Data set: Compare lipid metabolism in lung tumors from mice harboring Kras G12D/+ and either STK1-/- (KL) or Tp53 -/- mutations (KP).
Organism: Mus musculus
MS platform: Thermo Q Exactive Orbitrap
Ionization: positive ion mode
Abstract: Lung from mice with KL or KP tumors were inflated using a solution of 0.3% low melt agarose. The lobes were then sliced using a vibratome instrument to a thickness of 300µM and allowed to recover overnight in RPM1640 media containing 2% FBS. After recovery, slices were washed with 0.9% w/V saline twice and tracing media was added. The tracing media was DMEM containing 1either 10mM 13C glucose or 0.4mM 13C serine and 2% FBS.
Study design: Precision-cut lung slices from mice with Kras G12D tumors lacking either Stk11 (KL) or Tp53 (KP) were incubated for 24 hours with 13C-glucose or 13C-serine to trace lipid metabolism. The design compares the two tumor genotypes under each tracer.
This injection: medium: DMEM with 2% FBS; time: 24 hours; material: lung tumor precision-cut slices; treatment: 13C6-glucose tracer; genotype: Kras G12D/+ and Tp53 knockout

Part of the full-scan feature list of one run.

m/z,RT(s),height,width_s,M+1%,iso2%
633.638,841,1.8e6,6,56,-
684.650,841,8.8e5,8,-,-
852.684,841,8.0e5,17,-,-
826.741,841,2.7e6,14,-,-
844.713,841,1.6e6,5,-,-
1029.868,841,1.5e6,42,55,-
615.580,841,9.9e5,8,45,-
799.703,842,9.3e5,5,-,-
773.654,843,4.3e6,6,50,16
632.634,843,3.7e6,6,-,-
651.533,843,2.1e6,5,47,-
642.618,843,2.0e6,7,63,-
650.646,843,1.9e6,6,61,37
932.807,843,1.8e6,15,-,-
714.603,843,1.8e6,8,-,-
921.706,843,1.5e6,6,-,-
805.707,843,1.4e6,7,31,30
1003.844,843,1.3e6,15,-,-
669.543,843,1.0e6,7,67,-
611.540,843,8.1e5,6,56,-
721.591,843,7.4e5,13,-,-
667.598,843,6.1e6,6,34,-
660.629,843,3.5e6,5,48,10
918.695,843,3.1e6,8,56,27
632.561,843,2.5e6,6,37,17
636.559,843,1.9e6,5,46,-
647.562,843,9.8e5,6,44,-
960.838,843,8.4e5,39,80,-
626.572,844,1.1e6,8,52,-
614.577,844,1.1e6,5,-,-
591.535,844,9.7e5,7,-,-
658.650,844,9.5e5,6,-,-
826.722,844,3.1e6,5,19,-
802.670,844,2.0e6,8,48,-
676.660,844,7.3e5,5,54,-
852.648,844,6.3e5,12,-,-
860.696,845,6.5e5,7,76,-
838.713,845,6.8e6,6,49,12
848.746,845,1.3e6,5,-,-
587.540,846,8.6e5,9,57,-
843.792,846,8.1e5,8,-,-
799.669,846,1.8e6,8,-,-
829.717,846,1.6e6,7,-,-
897.707,846,1.1e6,9,-,-
831.753,847,5.6e6,8,45,75
899.714,847,8.6e5,5,45,-
654.640,847,7.4e5,8,-,-
784.623,847,7.3e5,11,47,-
827.740,847,6.4e6,8,63,106
1630.394,847,5.8e6,6,100,67
825.733,847,5.6e6,7,-,-
835.769,847,2.4e6,7,50,67
853.655,847,2.2e6,8,50,-
839.781,848,1.0e6,8,67,-
898.708,848,6.8e5,8,-,-
894.694,848,1.7e6,10,71,34
830.720,848,7.4e5,8,-,-
826.668,849,9.3e5,6,-,-
800.674,849,8.3e5,9,-,-
835.175,849,6.5e5,6,-,-
808.622,849,6.6e5,7,58,-
636.629,850,6.5e5,4,62,-
1656.411,850,2.0e6,6,120,69
943.716,850,1.7e6,23,-,-
847.736,850,1.6e6,23,-,-
880.675,850,8.0e5,8,52,-
627.630,850,7.8e5,6,-,-
911.825,850,6.6e5,6,-,-
644.595,851,3.4e6,5,45,16
586.592,851,6.9e5,5,-,-
628.634,851,6.8e5,6,-,-
658.577,851,6.4e5,5,-,-
626.627,852,2.3e6,5,-,-
608.616,852,1.7e6,5,40,-
681.661,852,7.2e5,5,-,-
620.656,852,7.2e5,5,-,-
964.808,852,6.9e5,23,-,-
927.742,853,4.5e6,30,74,-
1292.218,853,1.1e6,5,80,58
672.577,853,1.0e6,17,-,-
636.656,853,1.7e6,6,-,-
944.718,853,1.3e6,21,36,-
1270.236,853,1.2e6,5,115,42
647.561,853,9.8e5,5,-,-
940.739,853,8.1e5,10,-,-
668.625,855,3.2e6,17,-,-
556.538,855,2.1e6,6,-,-
677.655,855,2.1e6,6,38,-
654.666,855,2.2e6,7,-,-
553.519,855,1.8e6,6,43,-
906.260,855,1.7e6,6,90,76
1575.364,855,9.5e5,9,-,-
622.578,856,4.9e6,7,39,-
707.677,856,3.6e6,8,-,-
818.665,856,1.6e6,10,56,-
687.588,856,1.6e6,6,-,-
635.635,856,1.4e6,7,-,-
1325.278,856,1.4e6,5,103,47
575.502,856,1.0e6,7,-,-
658.662,856,7.0e5,6,-,-
612.608,856,3.7e6,6,44,-
570.546,856,2.7e6,5,42,-
1303.296,856,1.3e6,5,89,-
1553.382,856,8.5e5,7,119,59
1576.368,857,9.8e5,10,80,45
686.585,857,3.6e6,6,-,-
671.574,857,2.1e6,17,-,-
708.680,857,1.8e6,6,28,-
1531.395,857,9.9e5,9,88,-
821.675,857,7.5e5,10,69,-
662.677,857,6.7e5,5,67,65
642.659,857,6.7e5,13,-,-
828.684,858,9.6e5,16,59,-
919.849,858,1.4e6,18,-,-
804.639,858,7.4e5,8,-,-
660.669,858,7.1e5,9,62,-
802.633,859,4.0e6,8,-,-
652.660,859,1.2e6,6,61,-
1533.400,859,6.8e5,8,-,-
847.690,859,3.1e6,9,49,-
771.685,859,1.7e6,19,30,-
943.749,859,1.0e6,12,-,-
777.729,859,8.9e5,14,56,-
902.760,860,1.5e6,16,62,-
832.775,860,6.9e5,8,63,-
814.714,860,3.0e6,6,-,-
824.746,860,2.2e6,6,45,54
803.636,860,2.0e6,7,-,-
634.577,860,8.8e5,5,44,-
840.708,861,4.6e6,15,-,-
622.538,861,2.6e6,6,35,-
773.715,861,8.7e5,14,-,-
597.545,861,8.5e5,6,38,-
854.759,861,7.4e5,17,-,-
885.773,861,3.5e6,27,38,-
619.528,861,2.3e6,5,41,-
852.685,861,1.4e6,8,61,-
858.740,861,1.1e6,6,55,-
600.556,861,9.9e5,7,37,-
779.735,861,7.0e5,11,-,-
793.702,861,6.8e5,10,61,-
1049.899,862,1.1e6,19,64,-
864.760,862,9.1e5,6,44,44
592.579,862,6.7e5,5,-,-
938.849,862,6.4e5,40,-,-
828.648,862,5.2e6,7,50,-
770.681,862,2.5e6,21,-,-
1022.818,862,1.5e6,16,82,34
920.853,862,7.7e5,20,-,-
851.745,862,7.6e5,12,-,-
771.709,863,1.8e6,19,-,-
975.812,863,1.1e6,20,-,-
848.673,863,7.2e5,10,78,-
849.739,863,1.0e6,10,-,-
775.722,863,7.3e5,23,-,-
959.789,863,6.6e5,14,-,-
884.770,864,6.0e6,26,-,-
753.428,864,3.9e6,5,41,-
846.752,864,2.8e6,6,58,26
577.518,864,4.2e6,7,35,-
636.639,864,1.4e6,5,35,-
977.757,864,1.2e6,19,90,-
944.751,864,7.5e5,12,-,-
772.712,864,7.3e5,17,-,-
882.822,865,2.6e6,31,-,-
868.733,865,2.3e6,12,-,-
654.649,865,1.8e6,8,42,36
958.789,865,1.7e6,18,-,-
653.646,865,1.6e6,7,-,-
849.697,865,1.0e6,13,-,-
879.705,865,7.4e5,10,-,-
832.734,866,2.0e6,6,-,-
957.789,866,1.5e6,18,-,-
876.647,866,1.4e6,6,66,-
601.518,866,1.2e6,5,44,-
596.562,867,4.2e6,6,45,-
886.821,867,2.0e6,26,56,-
981.849,867,7.7e5,18,-,-
834.738,867,7.6e5,5,-,-
936.838,867,2.6e6,23,-,-
826.714,867,2.1e6,6,-,-
878.701,867,1.0e6,8,-,-
996.802,868,4.0e6,17,73,-
768.699,868,1.3e6,19,-,-
1005.869,868,2.9e6,26,39,-
670.577,869,4.6e6,6,46,-
648.554,870,1.2e6,7,-,-
653.550,870,1.1e6,7,-,-
831.763,870,9.2e5,9,-,-
626.571,870,6.9e5,10,-,-
766.692,870,5.1e6,20,49,-
937.841,870,1.7e6,26,-,-
628.643,870,1.5e6,6,37,37
696.627,871,6.3e6,6,47,14
932.838,871,1.7e6,27,43,-
824.740,871,1.0e6,6,-,-
678.658,871,7.7e5,8,41,-
733.693,871,7.1e5,8,45,-
895.866,871,7.0e5,26,-,-
833.769,871,7.0e5,8,-,-
870.695,871,6.7e6,23,58,-
821.729,871,5.3e6,8,-,-
839.698,871,3.4e6,8,-,-
889.846,871,1.6e6,30,-,-
825.742,871,1.2e6,8,56,88
829.756,871,9.0e5,8,84,-
957.862,871,8.1e5,18,-,-
636.669,871,6.9e5,5,-,-
885.831,871,6.5e5,29,-,-
690.603,872,4.3e6,7,47,17
1004.865,872,3.9e6,27,-,-
645.543,872,2.8e6,7,44,13
947.880,872,2.2e6,25,-,-
623.561,872,1.1e6,8,62,-
693.613,872,1.7e6,8,42,27
656.570,873,7.6e5,7,-,-
852.648,873,6.3e6,7,52,18
564.543,873,4.2e6,7,24,-
609.564,873,3.1e6,7,31,-
906.791,873,3.0e6,24,69,-
846.293,873,1.5e6,7,61,50
948.883,873,1.5e6,23,-,-
673.577,873,9.4e5,5,42,-
1012.925,873,7.0e5,31,-,-
865.712,873,6.9e5,8,-,-
862.733,874,1.0e6,14,-,-
890.849,874,1.2e6,28,-,-
690.636,874,6.7e5,6,45,-
927.821,875,4.5e6,27,-,-
858.782,875,3.5e6,19,33,-
603.533,875,2.9e6,7,43,-
883.825,875,1.1e6,28,-,-
944.711,875,9.2e5,9,68,-
720.666,875,9.1e5,20,-,-
600.507,875,9.0e5,26,-,-
812.798,875,8.3e5,18,-,-
648.593,875,6.2e6,6,44,-
810.792,875,4.3e6,26,-,-
891.852,875,1.5e6,31,67,-
584.561,875,7.5e5,11,-,-
904.740,876,2.5e6,33,-,-
980.845,876,9.3e5,19,-,-
926.818,877,6.2e6,27,-,-
930.831,877,5.6e6,27,71,-
672.626,877,3.6e6,6,54,-
632.635,877,2.6e6,7,49,26
861.730,877,1.6e6,17,-,-
716.619,877,9.9e5,13,-,-
656.664,877,9.2e5,6,42,-
721.669,877,7.1e5,15,-,-
855.668,877,6.6e5,8,-,-
851.697,877,1.4e6,9,47,-
939.860,877,6.8e5,18,-,-
881.757,878,1.9e6,25,69,-
613.556,878,6.7e5,8,-,-
629.550,879,3.5e6,7,45,-
887.841,879,7.0e5,19,-,-
855.731,879,2.8e6,10,58,34
658.611,879,1.5e6,6,55,-
904.776,879,7.3e5,14,-,-
811.795,880,2.4e6,25,-,-
897.707,880,2.2e6,6,85,-
655.566,880,1.6e6,6,-,-
651.533,880,8.4e5,9,47,-
916.739,880,3.2e6,29,-,-
632.569,880,2.4e6,9,-,-
920.751,880,1.8e6,20,-,-
1498.410,880,1.2e6,13,123,-
893.859,880,1.2e6,32,-,-
935.789,880,1.2e6,35,-,-
677.548,880,9.7e5,6,48,-
993.765,881,2.7e6,10,63,-
865.780,881,7.5e5,16,-,-
990.755,881,1.6e6,13,78,-
852.744,882,3.0e6,17,-,-
919.749,882,2.9e6,29,-,-
908.767,882,2.3e6,26,-,-
934.786,882,1.9e6,39,-,-
1003.843,882,9.8e5,23,-,-
1001.836,882,9.2e5,26,-,-
922.718,882,8.5e5,9,-,-
921.755,882,7.2e5,24,-,-
666.603,882,3.9e6,12,55,14
846.736,882,2.6e6,18,-,-
634.576,882,8.8e5,13,48,-
793.765,882,7.2e5,21,-,-
843.684,883,3.1e6,18,-,-
669.613,883,2.0e6,9,-,-
1632.432,883,1.2e6,14,-,-
1634.438,883,7.2e5,15,-,-
644.634,883,6.9e6,7,49,13
861.774,883,4.5e6,19,37,-
873.705,883,2.9e6,22,-,-
872.702,883,1.8e6,21,-,-
907.822,883,1.0e6,13,-,-
878.728,883,9.4e5,14,-,-
918.745,883,8.0e5,13,-,-
1398.952,883,7.4e5,12,-,-
684.626,883,7.3e5,7,-,-
920.710,884,3.4e6,10,56,-
853.748,884,1.6e6,15,-,-
622.577,884,8.8e5,13,-,-
1500.410,884,2.1e6,15,72,48
1414.976,884,1.1e6,12,-,-
845.689,884,7.7e5,8,-,-
1627.476,885,2.1e6,12,-,-
874.709,885,1.7e6,13,87,52
1629.483,885,1.5e6,13,44,-
923.721,885,1.5e6,9,60,-
864.776,885,1.5e6,17,-,-
875.779,885,1.1e6,11,-,-
1000.833,885,1.3e6,24,-,-
674.609,885,9.7e5,8,40,-
1633.435,886,1.3e6,14,-,-
1397.949,886,1.0e6,8,-,-
1628.480,886,2.4e6,13,-,-
905.757,886,2.4e6,24,-,-
917.742,886,1.8e6,34,-,-
523.472,886,1.4e6,15,-,-
909.769,886,1.4e6,19,-,-
549.488,887,5.1e6,15,43,-
1415.979,887,9.8e5,11,66,-
929.779,888,2.6e6,17,38,-
906.820,888,1.9e6,22,-,-
954.829,889,1.3e6,16,43,-
653.548,889,1.3e6,7,-,-
836.771,889,8.3e5,18,-,-
906.760,889,1.5e6,20,43,-
589.555,890,1.9e6,12,48,-
912.842,890,1.2e6,21,85,-
893.737,890,8.2e5,3,-,-
631.566,890,5.2e6,18,-,-
928.776,890,3.9e6,16,-,-
943.749,890,2.8e6,10,-,-
950.816,891,5.5e6,32,56,-
1706.449,891,1.2e6,14,101,66
953.758,891,1.1e6,16,-,-
908.827,891,9.6e5,15,73,-
911.840,891,7.7e5,14,-,-
942.745,891,7.0e5,7,-,-
624.593,891,6.4e6,9,41,12
551.504,891,4.5e6,26,43,-
940.739,891,2.9e6,9,-,-
607.566,891,2.6e6,17,47,12
650.599,891,9.5e5,8,-,-
704.634,891,6.6e5,5,-,-
829.742,892,1.4e6,8,-,-
914.848,892,1.1e6,20,80,70
917.858,892,7.3e5,17,-,-
890.725,892,6.7e5,13,72,-
944.751,892,1.6e6,12,39,-
1701.493,892,1.2e6,8,105,72
858.695,892,7.6e5,12,-,-
824.673,892,7.0e5,10,-,-
850.763,893,3.7e6,7,-,-
862.711,893,3.5e6,7,59,22
852.767,893,3.2e6,17,51,-
798.712,893,1.7e6,23,62,-
941.742,893,1.6e6,12,-,-
828.685,893,1.1e6,11,-,-
834.755,893,9.7e5,16,-,-
826.742,893,6.3e5,12,-,-
868.731,893,4.2e6,9,-,-
830.745,893,1.4e6,6,-,-
660.666,893,1.0e6,6,-,-
832.752,893,9.2e5,7,-,-
874.751,893,8.2e5,11,-,-
870.737,894,4.6e6,20,36,20
1076.918,894,8.8e5,21,-,-
828.738,894,2.9e6,7,-,-
980.279,894,2.1e6,6,-,-
851.766,894,1.7e6,6,-,-
878.762,894,7.6e5,21,-,-
551.540,894,6.6e5,6,-,-
854.777,895,9.6e5,6,-,-
831.748,895,8.2e5,4,-,-
661.669,895,6.5e5,7,-,-
981.279,896,1.9e6,6,90,-
623.503,896,1.7e6,18,-,-
879.746,896,1.5e6,15,-,-
1780.464,896,1.3e6,10,149,-
940.797,896,1.2e6,16,52,-
801.684,896,9.4e5,8,63,-
968.828,896,7.5e5,17,68,-
692.619,896,2.5e6,8,-,-
1075.915,896,1.2e6,19,-,-
954.760,896,7.1e5,10,-,-
927.784,897,3.1e6,18,-,-
1424.968,898,3.2e6,7,58,20
911.790,898,2.0e6,52,-,-
657.582,898,9.3e5,5,51,-
693.623,898,9.2e5,8,39,91
880.748,898,8.3e5,13,-,-
1440.992,899,5.0e6,7,-,-
938.792,899,4.5e6,16,-,-
1445.947,899,1.9e6,8,83,-
1776.512,899,1.9e6,9,69,-
830.700,899,1.4e6,10,-,-
1782.471,899,1.2e6,13,46,37
971.771,899,6.4e5,49,-,-
